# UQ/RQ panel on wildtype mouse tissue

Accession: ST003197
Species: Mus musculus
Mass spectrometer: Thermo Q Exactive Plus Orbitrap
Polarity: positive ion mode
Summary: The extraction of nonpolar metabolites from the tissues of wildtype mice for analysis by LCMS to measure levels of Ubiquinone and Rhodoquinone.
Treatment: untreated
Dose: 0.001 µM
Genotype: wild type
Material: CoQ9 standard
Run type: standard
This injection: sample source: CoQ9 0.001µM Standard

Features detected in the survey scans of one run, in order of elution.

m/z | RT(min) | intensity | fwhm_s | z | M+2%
644.5 | 6.38 | 1.9e4 | 2 | - | -
646.8 | 6.38 | 1.7e4 | 22 | - | -
637.6 | 6.38 | 1.5e4 | 4 | - | -
662.7 | 6.38 | 1.2e4 | 2 | - | -
730.7 | 6.38 | 1.1e4 | 3 | - | -
633.6 | 6.38 | 1.0e4 | 6 | - | -
818.7 | 6.38 | 9.1e3 | 11 | - | -
636.6 | 6.41 | 2.8e4 | 7 | - | -
628.5 | 6.41 | 2.5e4 | 14 | - | -
624.6 | 6.41 | 1.8e4 | 5 | - | -
608.6 | 6.42 | 1.1e4 | 11 | - | -
609.6 | 6.42 | 9.8e3 | 7 | - | -
697.7 | 6.43 | 5.0e4 | 6 | - | -
652.6 | 6.43 | 1.3e4 | 7 | - | -
687.4 | 6.45 | 2.9e4 | 55 | - | -
659.5 | 6.45 | 1.5e4 | 11 | - | -
877.7 | 6.45 | 1.3e4 | 10 | - | -
900.8 | 6.45 | 1.1e4 | 6 | - | -
681.5 | 6.46 | 4.0e4 | 20 | - | -
611.6 | 6.46 | 3.6e4 | 17 | - | -
614.8 | 6.46 | 2.1e4 | 9 | - | -
773.6 | 6.46 | 1.6e4 | 13 | - | -
904.7 | 6.46 | 1.5e4 | 13 | - | -
888.7 | 6.46 | 1.5e4 | 18 | - | -
847.6 | 6.46 | 1.2e4 | 16 | - | -
970.7 | 6.46 | 1.1e4 | 66 | - | -
743.5 | 6.46 | 1.1e4 | 14 | - | -
766.8 | 6.46 | 1.0e4 | 33 | - | -
630.6 | 6.47 | 4.0e4 | 54 | 1 | -
657.5 | 6.47 | 2.3e4 | 12 | - | -
624.6 | 6.47 | 1.6e4 | 4 | - | -
962.7 | 6.47 | 1.0e4 | 9 | - | -
828.6 | 6.47 | 9.9e3 | 50 | - | -
632.6 | 6.48 | 2.8e4 | 57 | 1 | -
771.6 | 6.48 | 1.1e4 | 9 | - | -
956.7 | 6.48 | 1.1e4 | 3 | - | -
807.6 | 6.48 | 1.1e4 | 12 | - | -
694.6 | 6.49 | 2.5e4 | 17 | 1 | -
610.2 | 6.49 | 1.6e4 | 17 | - | -
637.6 | 6.49 | 1.1e4 | 4 | - | -
878.7 | 6.49 | 9.4e3 | 10 | - | -
656.5 | 6.50 | 1.0e4 | 6 | - | -
688.5 | 6.51 | 1.9e4 | 7 | - | -
877.7 | 6.51 | 9.4e3 | 7 | - | -
624.6 | 6.52 | 1.8e4 | 3 | 1 | -
641.6 | 6.53 | 3.8e4 | 6 | - | -
657.5 | 6.53 | 1.8e4 | 6 | - | -
661.5 | 6.53 | 1.1e4 | 13 | - | -
639.6 | 6.54 | 5.4e4 | 3 | - | -
615.6 | 6.54 | 4.7e4 | 10 | - | -
659.5 | 6.54 | 1.5e4 | 6 | - | -
689.5 | 6.54 | 1.3e4 | 44 | - | -
815.6 | 6.55 | 1.4e4 | 8 | - | -
743.6 | 6.55 | 9.1e3 | 7 | - | -
670.6 | 6.57 | 3.2e4 | 7 | - | -
694.6 | 6.57 | 3.1e4 | 7 | - | -
654.6 | 6.57 | 2.7e4 | 5 | - | -
843.7 | 6.57 | 1.7e4 | 18 | 1 | -
613.6 | 6.58 | 3.9e4 | 3 | - | -
637.6 | 6.58 | 1.3e4 | 9 | - | -
625.6 | 6.58 | 1.2e4 | 5 | - | -
957.7 | 6.58 | 1.2e4 | 29 | - | -
626.6 | 6.58 | 1.0e4 | 12 | - | -
622.6 | 6.58 | 9.2e3 | 18 | - | -
670.5 | 6.59 | 2.2e4 | 6 | - | -
618.6 | 6.59 | 1.8e4 | 4 | - | -
854.6 | 6.59 | 9.8e3 | 6 | - | -
654.6 | 6.61 | 3.1e4 | 5 | - | -
752.5 | 6.61 | 2.2e4 | 215 | - | -
695.6 | 6.61 | 1.4e4 | 8 | - | -
757.6 | 6.62 | 1.1e4 | 11 | - | -
877.7 | 6.62 | 1.0e4 | 17 | - | -
852.7 | 6.62 | 9.7e3 | 31 | - | -
609.6 | 6.62 | 9.5e3 | 9 | - | -
667.6 | 6.63 | 4.0e4 | 7 | - | -
628.5 | 6.63 | 2.2e4 | 10 | - | -
657.5 | 6.63 | 2.0e4 | 9 | - | -
656.5 | 6.63 | 1.2e4 | 10 | - | -
900.7 | 6.63 | 1.1e4 | 21 | - | -
780.6 | 6.63 | 1.1e4 | 27 | - | -
608.6 | 6.63 | 1.0e4 | 8 | - | -
618.6 | 6.64 | 2.0e4 | 6 | 1 | -
751.5 | 6.64 | 1.6e4 | 36 | - | -
771.6 | 6.64 | 9.8e3 | 8 | - | -
624.6 | 6.66 | 2.1e4 | 10 | - | -
750.6 | 6.66 | 1.5e4 | 4 | - | -
829.6 | 6.66 | 1.4e4 | 23 | - | -
661.5 | 6.66 | 1.3e4 | 14 | - | -
743.5 | 6.66 | 1.0e4 | 5 | - | -
627.5 | 6.66 | 9.6e3 | 7 | - | -
646.8 | 6.68 | 1.6e4 | 9 | - | -
662.7 | 6.68 | 1.1e4 | 7 | - | -
831.6 | 6.68 | 1.1e4 | 23 | - | -
682.6 | 6.69 | 4.1e4 | 17 | 1 | -
665.6 | 6.69 | 2.4e4 | 15 | - | -
681.5 | 6.71 | 3.8e4 | 17 | - | -
888.7 | 6.71 | 1.4e4 | 15 | - | -
850.7 | 6.71 | 1.1e4 | 30 | - | -
962.7 | 6.71 | 1.1e4 | 26 | - | -
656.5 | 6.71 | 9.8e3 | 9 | - | -
615.6 | 6.72 | 5.1e4 | 22 | - | -
773.6 | 6.72 | 1.6e4 | 11 | - | -
641.6 | 6.72 | 1.4e4 | 13 | - | -
714.7 | 6.72 | 1.2e4 | 7 | - | -
817.6 | 6.72 | 1.0e4 | 4 | - | -
657.5 | 6.75 | 2.1e4 | 5 | - | -
843.7 | 6.75 | 1.4e4 | 6 | - | -
652.6 | 6.77 | 2.3e4 | 19 | 1 | -
943.7 | 6.77 | 1.9e4 | 3 | - | -
845.6 | 6.78 | 1.1e4 | 38 | - | -
659.5 | 6.79 | 1.4e4 | 14 | - | -
686.4 | 6.80 | 6.7e4 | 7 | - | -
601.5 | 6.80 | 1.3e4 | 13 | - | -
668.6 | 6.81 | 4.8e4 | 2 | - | -
826.6 | 6.81 | 1.0e4 | 21 | - | -
807.6 | 6.81 | 9.5e3 | 8 | - | -
782.7 | 6.82 | 1.2e4 | 26 | - | -
613.6 | 6.83 | 4.5e4 | 7 | - | -
769.6 | 6.83 | 1.4e4 | 46 | - | -
610.6 | 6.84 | 3.0e4 | 9 | 1 | -
610.2 | 6.84 | 1.5e4 | 7 | - | -
843.7 | 6.84 | 1.1e4 | 4 | - | -
632.7 | 6.85 | 2.3e4 | 2 | - | -
765.5 | 6.85 | 1.1e4 | 68 | - | -
605.4 | 6.86 | 1.9e4 | 29 | - | -
668.6 | 6.87 | 5.4e4 | 4 | - | -
656.5 | 6.87 | 1.1e4 | 7 | - | -
808.6 | 6.87 | 1.1e4 | 7 | - | -
631.6 | 6.87 | 1.1e4 | 5 | 1 | -
724.5 | 6.87 | 9.9e3 | 6 | - | -
614.6 | 6.88 | 7.0e4 | 22 | - | -
881.7 | 6.88 | 6.5e4 | 83 | - | -
943.7 | 6.88 | 2.8e4 | 33 | - | -
857.7 | 6.88 | 2.4e4 | 18 | - | -
657.5 | 6.88 | 2.0e4 | 5 | - | -
773.6 | 6.88 | 1.7e4 | 5 | - | -
714.7 | 6.88 | 1.6e4 | 21 | - | -
633.6 | 6.88 | 1.5e4 | 18 | - | -
639.6 | 6.88 | 1.5e4 | 20 | - | -
698.8 | 6.88 | 1.4e4 | 7 | - | -
757.6 | 6.88 | 1.4e4 | 5 | - | -
662.7 | 6.88 | 1.3e4 | 14 | - | -
682.8 | 6.88 | 1.2e4 | 33 | - | -
877.7 | 6.88 | 1.2e4 | 17 | - | -
771.6 | 6.88 | 1.2e4 | 14 | - | -
659.5 | 6.89 | 1.5e4 | 5 | - | -
769.6 | 6.89 | 1.4e4 | 4 | - | -
779.6 | 6.89 | 9.5e3 | 7 | - | -
661.5 | 6.90 | 1.1e4 | 14 | - | -
668.6 | 6.91 | 5.0e4 | 4 | - | -
612.6 | 6.92 | 6.2e4 | 4 | - | -
628.5 | 6.93 | 2.2e4 | 15 | - | -
750.5 | 6.93 | 1.7e4 | 114 | - | -
626.6 | 6.93 | 9.6e3 | 3 | - | -
704.5 | 6.94 | 1.2e4 | 67 | - | -
846.6 | 6.94 | 9.5e3 | 42 | - | -
667.6 | 6.96 | 2.8e4 | 4 | - | -
874.8 | 6.96 | 1.1e4 | 19 | - | -
757.6 | 6.97 | 9.5e3 | 7 | - | -
657.5 | 6.98 | 1.7e4 | 6 | - | -
853.7 | 6.98 | 1.5e4 | 10 | - | -
618.6 | 6.98 | 1.4e4 | 13 | - | -
698.8 | 6.98 | 1.2e4 | 6 | - | -
601.5 | 6.98 | 1.1e4 | 26 | 1 | -
973.7 | 6.98 | 9.9e3 | 20 | - | -
855.2 | 6.99 | 6.0e4 | 9 | 1 | -
613.6 | 6.99 | 4.5e4 | 3 | - | -
659.5 | 6.99 | 1.4e4 | 10 | - | -
833.6 | 6.99 | 9.9e3 | 5 | - | -
668.6 | 7.00 | 3.8e4 | 5 | - | -
874.3 | 7.00 | 3.2e4 | 10 | 1 | -
879.8 | 7.00 | 1.2e4 | 6 | - | -
888.7 | 7.00 | 1.2e4 | 4 | - | -
964.7 | 7.00 | 9.5e3 | 14 | - | -
626.7 | 7.01 | 2.0e4 | 7 | - | -
857.6 | 7.01 | 2.0e4 | 4 | - | -
744.6 | 7.01 | 1.0e4 | 9 | - | -
698.7 | 7.03 | 1.1e4 | 4 | - | -
843.7 | 7.04 | 1.9e4 | 18 | - | -
773.6 | 7.05 | 1.6e4 | 3 | - | -
618.6 | 7.06 | 1.0e4 | 6 | - | -
641.6 | 7.06 | 1.0e4 | 14 | - | -
681.5 | 7.07 | 3.5e4 | 17 | - | -
626.7 | 7.07 | 1.6e4 | 3 | - | -
730.6 | 7.07 | 1.3e4 | 30 | - | -
610.2 | 7.07 | 1.2e4 | 17 | - | -
661.5 | 7.07 | 9.9e3 | 4 | - | -
873.7 | 7.07 | 9.7e3 | 12 | - | -
773.6 | 7.08 | 1.6e4 | 3 | - | -
771.6 | 7.08 | 1.2e4 | 9 | - | -
617.5 | 7.08 | 1.2e4 | 10 | - | -
757.6 | 7.08 | 1.1e4 | 6 | - | -
656.5 | 7.08 | 1.0e4 | 9 | - | -
643.4 | 7.08 | 1.0e4 | 11 | - | -
668.6 | 7.09 | 3.7e4 | 4 | - | -
638.6 | 7.09 | 2.8e4 | 6 | - | -
657.5 | 7.09 | 1.6e4 | 6 | - | -
757.5 | 7.09 | 1.0e4 | 15 | - | -
662.7 | 7.09 | 9.8e3 | 8 | - | -
687.5 | 7.10 | 1.7e4 | 6 | - | -
697.7 | 7.10 | 1.4e4 | 3 | - | -
628.5 | 7.11 | 2.4e4 | 6 | - | -
686.4 | 7.13 | 6.3e4 | 8 | - | -
698.7 | 7.13 | 1.2e4 | 6 | - | -
888.7 | 7.14 | 1.5e4 | 19 | - | -
646.8 | 7.14 | 1.5e4 | 10 | - | -
773.6 | 7.14 | 1.5e4 | 2 | - | -
714.7 | 7.14 | 1.1e4 | 8 | - | -
973.7 | 7.14 | 9.6e3 | 6 | - | -
857.7 | 7.15 | 2.6e4 | 11 | - | -
626.7 | 7.15 | 1.8e4 | 4 | - | -
807.6 | 7.15 | 1.0e4 | 7 | - | -
696.7 | 7.16 | 3.0e4 | 9 | 1 | -
614.8 | 7.16 | 1.6e4 | 7 | - | -
618.6 | 7.16 | 1.3e4 | 4 | 1 | -
844.7 | 7.16 | 1.2e4 | 4 | - | -
656.5 | 7.16 | 1.1e4 | 8 | - | -
744.6 | 7.16 | 1.0e4 | 18 | - | -
771.6 | 7.18 | 1.1e4 | 4 | - | -
631.6 | 7.18 | 9.5e3 | 29 | - | -
615.6 | 7.19 | 5.1e4 | 8 | - | -
661.5 | 7.19 | 1.1e4 | 16 | - | -
964.7 | 7.19 | 1.1e4 | 49 | - | -
668.6 | 7.20 | 3.6e4 | 6 | - | -
638.6 | 7.20 | 2.3e4 | 2 | 1 | -
633.6 | 7.20 | 1.2e4 | 10 | - | -
611.6 | 7.20 | 9.6e3 | 5 | - | -
600.6 | 7.21 | 2.1e4 | 61 | - | -
626.7 | 7.21 | 2.0e4 | 3 | - | -
972.7 | 7.21 | 9.9e3 | 6 | - | -
689.5 | 7.22 | 1.0e4 | 18 | - | -
857.7 | 7.24 | 2.6e4 | 12 | - | -
668.6 | 7.25 | 3.4e4 | 6 | - | -
773.6 | 7.25 | 1.6e4 | 7 | - | -
611.6 | 7.25 | 1.4e4 | 14 | - | -
771.6 | 7.25 | 1.1e4 | 10 | - | -
843.7 | 7.26 | 1.3e4 | 23 | - | -
824.6 | 7.26 | 9.9e3 | 14 | - | -
626.7 | 7.29 | 3.0e4 | 5 | 1 | -
628.5 | 7.29 | 2.2e4 | 12 | - | -
618.6 | 7.29 | 1.0e4 | 9 | 1 | -
648.8 | 7.29 | 9.5e3 | 24 | - | -
686.4 | 7.30 | 5.6e4 | 7 | - | -
659.5 | 7.30 | 1.4e4 | 2 | - | -
610.2 | 7.30 | 1.1e4 | 13 | - | -
657.5 | 7.31 | 1.6e4 | 4 | - | -
661.5 | 7.31 | 1.3e4 | 9 | - | -
626.7 | 7.32 | 2.1e4 | 3 | - | -
615.6 | 7.33 | 5.0e4 | 7 | - | -
696.7 | 7.33 | 3.1e4 | 7 | - | -
638.6 | 7.33 | 2.4e4 | 8 | - | -
853.7 | 7.33 | 9.2e3 | 9 | - | -
771.6 | 7.34 | 1.2e4 | 12 | - | -
815.6 | 7.35 | 9.8e3 | 8 | - | -
700.6 | 7.37 | 1.0e4 | 12 | - | -
638.6 | 7.38 | 1.9e4 | 3 | - | -
680.5 | 7.39 | 7.1e4 | 6 | - | -
686.4 | 7.39 | 5.4e4 | 5 | - | -
696.6 | 7.39 | 2.5e4 | 3 | 1 | -
717.5 | 7.39 | 1.0e4 | 31 | - | -
610.6 | 7.42 | 3.0e4 | 9 | - | -
638.6 | 7.42 | 2.1e4 | 6 | - | -
714.7 | 7.42 | 1.3e4 | 17 | - | -
888.7 | 7.42 | 1.2e4 | 5 | - | -
971.7 | 7.42 | 1.1e4 | 23 | - | -
662.7 | 7.42 | 1.1e4 | 4 | - | -
962.7 | 7.42 | 1.0e4 | 12 | - | -
657.5 | 7.43 | 1.8e4 | 6 | - | -
773.6 | 7.43 | 1.6e4 | 12 | - | -
815.6 | 7.43 | 1.2e4 | 14 | - | -
656.5 | 7.43 | 1.2e4 | 11 | - | -
610.2 | 7.43 | 1.1e4 | 32 | - | -
874.8 | 7.43 | 1.0e4 | 37 | - | -
873.7 | 7.43 | 9.6e3 | 26 | - | -
696.6 | 7.44 | 2.8e4 | 2 | 1 | -
682.7 | 7.44 | 9.3e3 | 9 | - | -
703.5 | 7.46 | 2.2e4 | 3 | - | -
659.5 | 7.46 | 1.7e4 | 7 | - | -
689.5 | 7.47 | 1.1e4 | 10 | - | -
780.6 | 7.47 | 1.1e4 | 2 | - | -
781.6 | 7.48 | 1.1e4 | 17 | - | -
756.6 | 7.48 | 9.3e3 | 27 | - | -
603.5 | 7.49 | 6.7e4 | 61 | - | -
613.6 | 7.49 | 4.5e4 | 10 | - | -
857.7 | 7.49 | 2.0e4 | 6 | - | -
888.7 | 7.49 | 1.8e4 | 10 | - | -
757.6 | 7.49 | 1.3e4 | 4 | - | -
639.6 | 7.49 | 1.3e4 | 10 | - | -
975.8 | 7.49 | 1.2e4 | 45 | - | -
601.5 | 7.49 | 1.2e4 | 14 | 1 | -
633.6 | 7.49 | 1.1e4 | 18 | - | -
973.7 | 7.49 | 9.1e3 | 12 | - | -
668.6 | 7.50 | 4.0e4 | 15 | - | -
730.6 | 7.51 | 1.3e4 | 11 | - | -
846.6 | 7.51 | 9.5e3 | 17 | - | -
629.5 | 7.53 | 1.8e4 | 5 | - | -
697.6 | 7.53 | 1.3e4 | 6 | - | -
773.6 | 7.54 | 1.9e4 | 7 | - | -
771.6 | 7.54 | 1.2e4 | 6 | - | -
731.5 | 7.54 | 1.2e4 | 34 | - | -
614.8 | 7.56 | 1.7e4 | 26 | - | -
659.5 | 7.56 | 1.6e4 | 6 | - | -
641.6 | 7.56 | 1.4e4 | 6 | - | -
798.6 | 7.56 | 9.3e3 | 12 | - | -
900.7 | 7.57 | 1.3e4 | 44 | - | -
829.6 | 7.57 | 1.2e4 | 4 | - | -
662.7 | 7.57 | 1.1e4 | 14 | - | -
656.5 | 7.57 | 1.0e4 | 11 | - | -
923.8 | 7.58 | 6.3e4 | 87 | 1 | -
898.8 | 7.58 | 4.4e4 | 186 | - | -
657.5 | 7.58 | 1.7e4 | 9 | - | -
757.6 | 7.58 | 1.1e4 | 6 | - | -
966.7 | 7.58 | 9.3e3 | 16 | - | -
702.4 | 7.59 | 7.0e4 | 16 | 1 | -
696.6 | 7.59 | 3.3e4 | 3 | - | -
638.6 | 7.59 | 2.3e4 | 7 | - | -
853.7 | 7.59 | 9.8e3 | 10 | - | -
798.7 | 7.59 | 9.5e3 | 10 | - | -
681.5 | 7.60 | 3.4e4 | 55 | 1 | -
610.6 | 7.60 | 2.9e4 | 10 | 1 | -
672.5 | 7.60 | 2.1e4 | 72 | - | -
629.5 | 7.60 | 1.8e4 | 11 | - | -
802.6 | 7.60 | 1.4e4 | 10 | - | -
968.7 | 7.60 | 9.1e3 | 14 | - | -
862.7 | 7.61 | 9.4e3 | 20 | - | -
610.6 | 7.62 | 2.3e4 | 2 | - | -
943.7 | 7.63 | 2.6e4 | 4 | - | -
815.6 | 7.63 | 1.4e4 | 13 | - | -
680.5 | 7.64 | 7.1e4 | 39 | - | -
888.8 | 7.64 | 1.6e4 | 26 | - | -
646.8 | 7.64 | 1.6e4 | 20 | - | -
771.6 | 7.64 | 1.2e4 | 5 | - | -
757.6 | 7.64 | 1.0e4 | 4 | - | -
717.5 | 7.64 | 9.7e3 | 20 | - | -
601.6 | 7.64 | 9.5e3 | 20 | - | -
696.7 | 7.65 | 3.6e4 | 4 | - | -
682.8 | 7.65 | 9.8e3 | 30 | 1 | -
668.6 | 7.66 | 4.6e4 | 8 | - | -
661.5 | 7.66 | 1.2e4 | 10 | - | -
829.6 | 7.66 | 1.1e4 | 27 | - | -
698.8 | 7.66 | 1.1e4 | 8 | - | -
638.6 | 7.68 | 3.4e4 | 9 | 1 | -
610.6 | 7.69 | 2.6e4 | 7 | - | -
640.6 | 7.69 | 2.5e4 | 62 | - | -
697.7 | 7.69 | 2.0e4 | 10 | - | -
857.6 | 7.72 | 1.7e4 | 2 | - | -
639.6 | 7.72 | 1.3e4 | 12 | - | -
657.5 | 7.72 | 1.3e4 | 6 | - | -
611.6 | 7.72 | 1.0e4 | 3 | - | -
631.6 | 7.73 | 1.1e4 | 11 | - | -
628.5 | 7.74 | 2.2e4 | 7 | - | -
629.5 | 7.74 | 1.9e4 | 19 | - | -
659.5 | 7.75 | 1.3e4 | 6 | - | -
877.7 | 7.75 | 1.1e4 | 41 | - | -
689.5 | 7.75 | 9.7e3 | 22 | - | -
815.6 | 7.76 | 1.2e4 | 8 | - | -
638.6 | 7.77 | 2.9e4 | 4 | - | -
857.7 | 7.77 | 1.9e4 | 4 | - | -
843.7 | 7.77 | 1.3e4 | 18 | - | -
757.6 | 7.77 | 1.1e4 | 7 | - | -
610.6 | 7.78 | 2.8e4 | 6 | - | -
962.7 | 7.78 | 1.1e4 | 30 | - | -
662.7 | 7.78 | 1.0e4 | 6 | 1 | -
973.7 | 7.78 | 9.5e3 | 6 | - | -
618.6 | 7.79 | 1.0e4 | 14 | 1 | -
765.5 | 7.80 | 1.0e4 | 33 | - | -
643.5 | 7.80 | 9.3e3 | 40 | - | -
610.6 | 7.81 | 2.3e4 | 2 | - | -
659.5 | 7.82 | 1.4e4 | 3 | - | -
692.5 | 7.82 | 9.5e3 | 32 | - | -
656.5 | 7.83 | 1.0e4 | 9 | - | -
628.5 | 7.84 | 2.2e4 | 6 | - | -
697.6 | 7.84 | 1.7e4 | 3 | - | -
657.5 | 7.84 | 1.3e4 | 3 | - | -
899.7 | 7.85 | 1.9e4 | 8 | - | -
646.8 | 7.85 | 1.5e4 | 15 | - | -
661.5 | 7.85 | 1.1e4 | 12 | - | -
610.6 | 7.86 | 2.8e4 | 5 | - | -
787.6 | 7.86 | 2.4e4 | 3 | - | -
857.7 | 7.86 | 2.1e4 | 7 | - | -
773.6 | 7.86 | 1.7e4 | 6 | - | -
641.6 | 7.86 | 1.2e4 | 9 | - | -
686.4 | 7.87 | 4.8e4 | 10 | - | -
668.6 | 7.87 | 4.1e4 | 7 | - | -
632.7 | 7.87 | 1.9e4 | 4 | - | -
771.6 | 7.87 | 1.4e4 | 10 | - | -
700.6 | 7.88 | 1.2e4 | 7 | - | -
611.6 | 7.90 | 1.5e4 | 5 | 1 | -
807.6 | 7.90 | 1.2e4 | 34 | - | -
628.5 | 7.91 | 2.2e4 | 6 | - | -
642.5 | 7.92 | 1.5e4 | 19 | - | -
631.6 | 7.93 | 1.1e4 | 13 | - | -
656.5 | 7.93 | 9.4e3 | 4 | - | -
638.6 | 7.95 | 2.7e4 | 13 | 1 | -
633.6 | 7.95 | 1.1e4 | 27 | - | -
773.6 | 7.96 | 1.5e4 | 4 | - | -
657.5 | 7.96 | 1.5e4 | 4 | - | -
613.6 | 7.97 | 3.6e4 | 5 | 1 | -
906.8 | 7.98 | 1.3e4 | 19 | - | -
757.6 | 7.98 | 1.1e4 | 13 | - | -
